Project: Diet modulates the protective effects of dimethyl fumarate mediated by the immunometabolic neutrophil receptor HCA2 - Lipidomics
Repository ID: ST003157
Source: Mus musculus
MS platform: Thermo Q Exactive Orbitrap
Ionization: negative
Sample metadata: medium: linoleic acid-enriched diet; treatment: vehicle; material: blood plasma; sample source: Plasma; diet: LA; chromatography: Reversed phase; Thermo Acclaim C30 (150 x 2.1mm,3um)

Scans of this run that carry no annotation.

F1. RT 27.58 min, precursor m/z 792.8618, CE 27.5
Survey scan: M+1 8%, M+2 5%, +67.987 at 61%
[91.975, 100%] / [98.904, 26%]
[112.987, 42%] / [143.930, 22%]
[248.960, 43%] / [418.924, 25%]
[568.871, 28%] / [576.717, 27%]

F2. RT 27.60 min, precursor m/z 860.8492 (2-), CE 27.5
[154.401, 12%] / [170.930, 15%]
[172.130, 18%] / [174.433, 13%]
[186.856, 15%] / [193.997, 13%]
[248.960, 100%] / [249.775, 16%]
[262.802, 17%] / [264.882, 16%]
[316.949, 64%] / [475.352, 21%]
[1144.155, 22%]

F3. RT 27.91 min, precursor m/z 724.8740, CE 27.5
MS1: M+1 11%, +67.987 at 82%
[71.043, 25%] / [75.903, 26%]
[91.087, 25%] / [91.976, 100%]
[112.987, 40%] / [310.971, 26%]
[466.723, 27%] / [482.587, 29%]
[517.283, 34%]

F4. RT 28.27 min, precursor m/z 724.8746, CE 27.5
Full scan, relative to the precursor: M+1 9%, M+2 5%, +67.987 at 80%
[91.977, 100%] / [112.987, 72%]
[142.053, 27%] / [180.974, 34%]
[189.814, 35%] / [202.835, 27%]
[225.954, 28%] / [248.960, 40%]
[350.353, 29%]

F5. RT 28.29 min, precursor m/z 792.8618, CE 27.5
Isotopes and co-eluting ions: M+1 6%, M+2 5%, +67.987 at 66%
[89.908, 40%] / [91.972, 92%]
[91.978, 75%] / [112.987, 49%]
[180.973, 47%] / [248.960, 100%]
[250.749, 57%] / [295.137, 43%]
[627.516, 43%] / [757.614, 53%]

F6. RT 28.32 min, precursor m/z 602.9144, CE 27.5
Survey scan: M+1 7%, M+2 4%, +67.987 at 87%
[79.017, 36%] / [81.988, 31%]
[91.977, 100%] / [112.987, 54%]
[180.975, 38%] / [365.156, 40%]
[413.146, 33%] / [495.202, 40%]

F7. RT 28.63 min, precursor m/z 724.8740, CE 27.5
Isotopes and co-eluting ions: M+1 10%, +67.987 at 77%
[71.967, 22%] / [91.976, 100%]
[112.987, 28%] / [188.998, 24%]
[369.765, 25%] / [439.725, 26%]
[700.821, 28%]

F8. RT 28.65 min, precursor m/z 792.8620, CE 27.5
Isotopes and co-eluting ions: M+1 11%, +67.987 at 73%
[58.956, 21%] / [91.974, 100%]
[112.987, 44%] / [123.095, 29%]
[248.962, 50%] / [285.930, 32%]
[508.993, 28%] / [545.055, 27%]
[634.883, 28%]

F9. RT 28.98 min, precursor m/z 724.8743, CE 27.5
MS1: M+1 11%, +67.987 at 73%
[63.042, 37%] / [91.084, 32%]
[91.977, 100%] / [96.986, 40%]
[112.987, 55%] / [134.162, 36%]
[248.961, 58%] / [348.802, 41%]
[363.124, 38%] / [444.005, 43%]
[516.339, 45%]

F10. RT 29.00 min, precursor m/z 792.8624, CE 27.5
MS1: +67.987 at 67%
[62.075, 36%] / [91.977, 78%]
[96.037, 41%] / [112.987, 100%]
[248.961, 43%] / [367.856, 41%]

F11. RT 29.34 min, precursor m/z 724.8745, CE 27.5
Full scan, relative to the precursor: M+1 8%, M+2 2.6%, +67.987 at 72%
[61.067, 37%] / [87.049, 40%]
[91.972, 56%] / [91.978, 100%]
[112.987, 73%] / [248.961, 55%]
[633.761, 41%]

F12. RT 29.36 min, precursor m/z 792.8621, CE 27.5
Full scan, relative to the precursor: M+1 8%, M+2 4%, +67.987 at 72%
[91.972, 61%] / [91.978, 100%]
[94.887, 32%] / [112.987, 56%]
[248.961, 64%] / [286.214, 30%]
[518.328, 32%] / [664.851, 31%]

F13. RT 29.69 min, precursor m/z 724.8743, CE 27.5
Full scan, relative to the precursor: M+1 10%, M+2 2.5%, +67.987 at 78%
[52.033, 36%] / [73.062, 46%]
[76.034, 43%] / [87.983, 42%]
[91.976, 100%] / [112.987, 84%]
[147.820, 49%] / [248.962, 66%]
[294.365, 62%]

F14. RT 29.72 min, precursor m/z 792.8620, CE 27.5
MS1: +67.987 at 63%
[86.877, 48%] / [91.973, 93%]
[91.978, 100%] / [112.977, 50%]
[112.987, 71%] / [248.961, 79%]
[258.186, 53%] / [271.819, 51%]
[701.895, 58%]

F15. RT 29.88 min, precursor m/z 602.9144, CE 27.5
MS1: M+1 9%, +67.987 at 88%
[81.477, 34%] / [85.806, 37%]
[87.541, 34%] / [91.973, 100%]
[152.968, 39%] / [465.843, 44%]

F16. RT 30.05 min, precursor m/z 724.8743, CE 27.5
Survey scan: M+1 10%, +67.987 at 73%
[53.995, 30%] / [91.975, 100%]
[112.987, 68%] / [121.944, 37%]
[143.024, 41%] / [202.157, 37%]
[243.880, 40%] / [248.960, 70%]
[359.290, 36%] / [467.347, 47%]

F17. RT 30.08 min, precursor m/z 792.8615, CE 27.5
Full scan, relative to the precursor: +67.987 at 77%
[60.903, 27%] / [82.102, 37%]
[91.973, 100%] / [91.979, 61%]
[112.987, 34%] / [136.136, 33%]
[248.960, 79%] / [673.589, 40%]

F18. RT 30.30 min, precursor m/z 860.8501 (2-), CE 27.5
[128.886, 13%] / [144.167, 13%]
[180.974, 30%] / [209.603, 19%]
[223.061, 20%] / [239.227, 18%]
[248.961, 100%] / [300.806, 21%]
[316.948, 71%] / [594.587, 27%]
[651.540, 25%] / [751.245, 24%]
[833.194, 26%] / [854.124, 23%]
[1008.382, 30%] / [1066.125, 22%]

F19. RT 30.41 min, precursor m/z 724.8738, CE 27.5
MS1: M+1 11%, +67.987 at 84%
[86.123, 32%] / [87.980, 35%]
[91.977, 100%] / [112.970, 32%]
[112.987, 61%] / [113.075, 30%]
[248.959, 44%] / [692.217, 39%]

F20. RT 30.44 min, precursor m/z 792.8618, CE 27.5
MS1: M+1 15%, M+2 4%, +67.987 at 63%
[91.976, 100%] / [112.987, 71%]
[113.042, 24%] / [236.958, 25%]
[248.961, 59%] / [289.201, 28%]
[316.952, 29%] / [382.719, 26%]
[445.884, 27%] / [767.572, 30%]

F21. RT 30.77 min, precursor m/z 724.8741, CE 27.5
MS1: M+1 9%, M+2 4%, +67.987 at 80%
[91.973, 100%] / [91.979, 74%]
[112.987, 64%] / [157.852, 43%]
[248.960, 51%] / [324.848, 39%]
[356.865, 42%] / [358.328, 40%]
[405.371, 38%] / [444.743, 53%]

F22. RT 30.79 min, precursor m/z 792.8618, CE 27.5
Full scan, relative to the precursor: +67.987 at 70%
[91.975, 100%] / [112.987, 50%]
[225.966, 22%] / [248.961, 43%]
[327.383, 22%] / [602.932, 27%]

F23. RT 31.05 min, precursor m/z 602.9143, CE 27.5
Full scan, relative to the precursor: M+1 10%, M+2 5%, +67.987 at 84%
[91.975, 100%] / [112.987, 57%]
[116.139, 33%] / [194.243, 32%]
[600.408, 35%]

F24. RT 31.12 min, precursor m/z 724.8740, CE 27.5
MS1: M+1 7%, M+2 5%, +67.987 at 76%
[91.972, 100%] / [91.978, 97%]
[112.092, 40%] / [112.987, 82%]
[203.076, 52%] / [287.939, 56%]
[535.247, 48%]

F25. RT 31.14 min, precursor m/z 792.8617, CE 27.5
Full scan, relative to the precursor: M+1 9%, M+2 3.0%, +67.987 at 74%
[91.975, 100%] / [112.987, 44%]
[127.084, 20%] / [180.974, 33%]
[184.194, 23%] / [248.960, 53%]
[394.467, 23%] / [505.314, 24%]
[669.345, 22%]

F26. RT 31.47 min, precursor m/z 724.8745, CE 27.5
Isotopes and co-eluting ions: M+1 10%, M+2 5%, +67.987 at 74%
[91.973, 59%] / [112.883, 30%]
[112.987, 100%] / [142.130, 38%]
[180.975, 46%] / [193.775, 36%]
[248.961, 56%] / [250.152, 37%]
[479.239, 39%]

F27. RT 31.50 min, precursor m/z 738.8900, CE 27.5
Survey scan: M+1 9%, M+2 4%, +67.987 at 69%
[91.973, 100%] / [91.979, 82%]
[134.131, 38%] / [156.906, 38%]
[520.603, 47%]

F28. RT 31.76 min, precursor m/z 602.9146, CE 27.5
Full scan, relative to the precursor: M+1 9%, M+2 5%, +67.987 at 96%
[52.897, 34%] / [83.035, 40%]
[91.973, 100%] / [91.979, 79%]
[112.988, 66%] / [437.768, 47%]
[530.277, 52%]

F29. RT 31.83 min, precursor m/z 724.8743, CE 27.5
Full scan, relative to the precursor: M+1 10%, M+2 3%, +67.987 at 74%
[57.906, 24%] / [65.890, 24%]
[91.975, 100%] / [112.987, 59%]
[176.074, 27%] / [248.959, 35%]
[312.322, 24%] / [616.260, 25%]
[635.240, 28%]

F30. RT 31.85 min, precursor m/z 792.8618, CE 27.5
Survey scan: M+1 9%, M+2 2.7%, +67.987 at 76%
[91.974, 100%] / [91.979, 33%]
[112.987, 53%] / [224.863, 32%]
[248.962, 37%] / [469.692, 33%]
[581.185, 38%]

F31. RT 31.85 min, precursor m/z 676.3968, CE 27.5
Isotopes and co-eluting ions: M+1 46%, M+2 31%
[91.974, 61%] / [382.022, 24%]
[587.411, 100%] / [618.392, 71%]
[631.401, 74%]

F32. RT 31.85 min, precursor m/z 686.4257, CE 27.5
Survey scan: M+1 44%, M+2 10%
[91.977, 100%] / [289.327, 32%]
[553.450, 80%] / [597.442, 89%]

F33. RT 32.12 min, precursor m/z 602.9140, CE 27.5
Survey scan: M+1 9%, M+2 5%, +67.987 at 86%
[54.001, 46%] / [68.030, 57%]
[91.977, 100%] / [92.930, 61%]
[112.987, 65%] / [126.006, 54%]
[129.879, 54%] / [173.032, 54%]
[233.191, 53%] / [486.460, 57%]

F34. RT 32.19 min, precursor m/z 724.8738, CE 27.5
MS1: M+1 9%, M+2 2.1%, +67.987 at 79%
[91.972, 100%] / [91.979, 60%]
[112.036, 35%] / [112.987, 51%]
[118.904, 34%] / [248.961, 59%]
[400.350, 42%] / [579.950, 45%]

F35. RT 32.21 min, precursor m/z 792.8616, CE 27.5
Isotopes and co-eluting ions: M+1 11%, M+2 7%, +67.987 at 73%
[60.018, 28%] / [81.071, 32%]
[91.971, 52%] / [91.978, 100%]
[109.999, 29%] / [112.987, 39%]
[205.981, 30%] / [248.962, 57%]
[315.663, 31%] / [316.951, 49%]
[632.640, 37%]

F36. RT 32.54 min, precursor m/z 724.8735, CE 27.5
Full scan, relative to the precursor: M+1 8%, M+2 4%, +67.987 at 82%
[60.911, 21%] / [91.972, 25%]
[91.977, 100%] / [109.059, 26%]
[112.987, 28%] / [273.870, 28%]
[542.593, 32%]

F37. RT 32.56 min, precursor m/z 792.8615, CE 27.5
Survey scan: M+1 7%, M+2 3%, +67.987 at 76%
[91.975, 100%] / [112.987, 60%]
[180.974, 34%] / [231.971, 27%]
[248.961, 77%] / [281.856, 27%]
[297.973, 26%] / [341.192, 26%]
[368.018, 25%] / [606.799, 27%]

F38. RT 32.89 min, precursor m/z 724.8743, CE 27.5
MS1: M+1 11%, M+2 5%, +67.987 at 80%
[91.976, 100%] / [112.987, 38%]
[144.846, 31%] / [248.962, 43%]
[657.644, 40%]

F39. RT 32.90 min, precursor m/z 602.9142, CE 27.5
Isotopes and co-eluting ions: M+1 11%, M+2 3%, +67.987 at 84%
[50.851, 35%] / [55.661, 33%]
[56.710, 34%] / [58.347, 36%]
[91.977, 100%] / [112.987, 79%]
[114.448, 46%] / [274.993, 42%]

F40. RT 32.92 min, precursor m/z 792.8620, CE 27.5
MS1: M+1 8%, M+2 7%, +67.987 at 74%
[91.975, 100%] / [112.987, 44%]
[153.088, 21%] / [248.961, 55%]
[616.273, 23%]

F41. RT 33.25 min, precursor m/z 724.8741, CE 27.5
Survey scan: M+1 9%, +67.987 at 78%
[91.975, 100%] / [92.003, 25%]
[112.987, 45%] / [120.995, 26%]
[138.865, 26%] / [171.802, 31%]
[248.961, 40%]

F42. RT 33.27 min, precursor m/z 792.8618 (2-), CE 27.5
[112.987, 49%] / [138.624, 23%]
[151.066, 25%] / [193.403, 28%]
[221.066, 34%] / [248.962, 100%]
[254.436, 30%] / [254.827, 31%]
[316.948, 76%] / [394.399, 33%]
[423.111, 34%] / [575.016, 44%]
[970.205, 45%]

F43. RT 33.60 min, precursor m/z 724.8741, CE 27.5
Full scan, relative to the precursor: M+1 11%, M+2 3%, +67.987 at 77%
[91.975, 100%] / [112.987, 32%]
[123.084, 25%] / [246.946, 23%]

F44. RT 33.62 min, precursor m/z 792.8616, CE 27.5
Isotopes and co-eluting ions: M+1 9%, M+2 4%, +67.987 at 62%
[91.973, 100%] / [91.978, 45%]
[112.987, 68%] / [135.965, 44%]
[187.099, 46%] / [248.960, 82%]
[278.108, 45%] / [303.327, 44%]
[506.745, 48%]

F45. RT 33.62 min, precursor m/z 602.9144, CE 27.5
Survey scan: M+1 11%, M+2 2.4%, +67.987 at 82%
[91.114, 43%] / [91.973, 100%]
[112.987, 96%] / [549.366, 45%]

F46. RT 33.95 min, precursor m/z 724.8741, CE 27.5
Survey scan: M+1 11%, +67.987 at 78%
[79.974, 29%] / [91.973, 100%]
[112.987, 41%] / [187.186, 32%]
[203.871, 35%] / [248.960, 54%]
[335.685, 36%] / [474.180, 42%]
[519.656, 40%]

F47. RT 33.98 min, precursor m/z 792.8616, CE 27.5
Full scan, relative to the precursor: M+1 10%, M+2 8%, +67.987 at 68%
[76.050, 39%] / [91.972, 74%]
[91.977, 80%] / [112.988, 100%]
[220.201, 48%] / [248.961, 72%]
[628.136, 47%] / [676.931, 48%]
[692.020, 48%]

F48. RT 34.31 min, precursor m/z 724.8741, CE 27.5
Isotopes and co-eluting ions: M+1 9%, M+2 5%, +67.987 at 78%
[91.977, 100%] / [112.987, 77%]
[248.960, 71%] / [320.104, 40%]
[329.791, 35%] / [642.273, 40%]

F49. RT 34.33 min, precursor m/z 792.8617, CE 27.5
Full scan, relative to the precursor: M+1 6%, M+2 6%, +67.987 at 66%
[91.975, 100%] / [112.987, 39%]
[248.961, 48%] / [276.107, 26%]
[299.350, 32%] / [341.925, 31%]
[494.070, 33%]

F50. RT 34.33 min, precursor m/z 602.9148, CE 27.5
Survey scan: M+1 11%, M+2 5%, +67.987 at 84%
[57.016, 37%] / [91.973, 100%]
[161.057, 53%] / [171.052, 54%]
[329.380, 53%]

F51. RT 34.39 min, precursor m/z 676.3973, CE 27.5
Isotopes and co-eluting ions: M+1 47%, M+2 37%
[61.085, 19%] / [72.083, 21%]
[91.974, 79%] / [91.979, 23%]
[281.692, 22%] / [487.368, 26%]
[587.408, 100%] / [618.396, 49%]

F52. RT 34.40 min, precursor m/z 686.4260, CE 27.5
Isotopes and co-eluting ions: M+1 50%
[70.097, 27%] / [91.972, 52%]
[91.977, 100%] / [187.880, 32%]
[253.938, 31%] / [352.081, 32%]
[486.787, 31%] / [597.444, 87%]

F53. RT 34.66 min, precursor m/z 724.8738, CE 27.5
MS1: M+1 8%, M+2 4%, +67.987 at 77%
[50.994, 22%] / [84.118, 25%]
[91.974, 100%] / [91.980, 27%]
[112.988, 40%] / [141.074, 26%]
[261.092, 26%] / [463.228, 32%]
[651.325, 30%] / [699.285, 29%]
[705.292, 31%]

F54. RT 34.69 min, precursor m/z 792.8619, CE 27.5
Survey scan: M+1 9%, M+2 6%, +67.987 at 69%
[91.974, 100%] / [112.987, 77%]
[123.984, 30%] / [180.974, 36%]
[248.960, 51%] / [330.670, 35%]
[459.370, 32%]

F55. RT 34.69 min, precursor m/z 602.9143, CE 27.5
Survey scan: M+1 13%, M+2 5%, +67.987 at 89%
[91.973, 100%] / [91.979, 89%]
[112.988, 79%] / [160.837, 45%]
[415.244, 64%] / [439.145, 47%]
[531.204, 55%]

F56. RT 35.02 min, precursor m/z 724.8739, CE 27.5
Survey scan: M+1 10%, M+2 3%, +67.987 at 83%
[91.972, 89%] / [91.977, 98%]
[112.987, 100%] / [175.117, 41%]
[225.111, 47%] / [248.961, 54%]
[360.681, 49%] / [581.086, 44%]
[620.813, 43%]

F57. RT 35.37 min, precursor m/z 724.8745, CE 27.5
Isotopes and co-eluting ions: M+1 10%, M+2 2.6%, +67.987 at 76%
[91.975, 100%] / [112.987, 38%]
[152.184, 24%] / [449.209, 29%]
[534.846, 23%] / [544.605, 26%]
[576.335, 25%]

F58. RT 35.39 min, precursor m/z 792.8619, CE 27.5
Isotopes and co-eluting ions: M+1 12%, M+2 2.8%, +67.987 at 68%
[91.974, 82%] / [109.131, 58%]
[112.986, 61%] / [118.897, 44%]
[162.041, 44%] / [184.832, 48%]
[239.856, 57%] / [248.960, 100%]
[316.950, 66%]

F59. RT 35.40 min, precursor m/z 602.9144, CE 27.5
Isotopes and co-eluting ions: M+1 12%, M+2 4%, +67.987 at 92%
[91.977, 100%] / [112.987, 59%]
[180.006, 35%] / [275.067, 36%]

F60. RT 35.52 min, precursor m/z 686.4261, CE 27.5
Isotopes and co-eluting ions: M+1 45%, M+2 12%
[91.976, 100%] / [142.939, 29%]
[407.410, 31%] / [553.451, 76%]
[597.442, 50%] / [622.119, 29%]
[683.397, 30%]
